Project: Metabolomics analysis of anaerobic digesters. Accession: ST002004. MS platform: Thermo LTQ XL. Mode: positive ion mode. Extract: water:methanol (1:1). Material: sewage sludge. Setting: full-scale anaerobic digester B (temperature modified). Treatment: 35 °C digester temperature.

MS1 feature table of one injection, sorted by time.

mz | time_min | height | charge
316.296 | 6.99 | 3.8e4 | -
585.425 | 6.99 | 2.8e4 | 2
368.425 | 6.99 | 2.0e4 | -
525.286 | 6.99 | 1.8e4 | -
527.885 | 6.99 | 1.6e4 | 2
306.080 | 6.99 | 1.4e4 | -
274.260 | 7.00 | 3.3e4 | -
358.368 | 7.00 | 2.9e4 | -
274.298 | 7.00 | 1.6e4 | -
318.278 | 7.00 | 1.1e4 | -
580.415 | 7.00 | 8.8e3 | -
520.331 | 7.02 | 1.1e5 | -
541.261 | 7.02 | 3.5e4 | 1
112.050 | 7.02 | 2.3e4 | -
274.339 | 7.02 | 1.3e4 | -
274.324 | 7.02 | 9.4e3 | -
284.098 | 7.03 | 1.5e5 | 1
165.109 | 7.03 | 5.6e4 | -
527.383 | 7.03 | 3.9e4 | 1
243.287 | 7.03 | 3.3e4 | -
328.321 | 7.03 | 2.9e4 | 1
556.404 | 7.03 | 2.9e4 | -
274.238 | 7.03 | 2.4e4 | -
373.350 | 7.03 | 9.2e3 | -
274.267 | 7.05 | 5.7e4 | -
322.054 | 7.05 | 3.5e4 | -
498.363 | 7.06 | 1.5e4 | 2
170.128 | 7.06 | 8.3e3 | -
275.269 | 7.08 | 1.9e4 | -
569.313 | 7.08 | 1.6e4 | -
331.340 | 7.08 | 9.6e3 | -
246.242 | 7.09 | 8.0e4 | 1
356.352 | 7.09 | 1.8e4 | -
228.098 | 7.09 | 1.2e4 | -
393.247 | 7.09 | 8.5e3 | -
325.072 | 7.11 | 1.2e4 | -
316.320 | 7.11 | 8.2e3 | -
330.336 | 7.12 | 3.5e4 | -
362.326 | 7.12 | 2.2e4 | -
557.256 | 7.12 | 2.0e4 | -
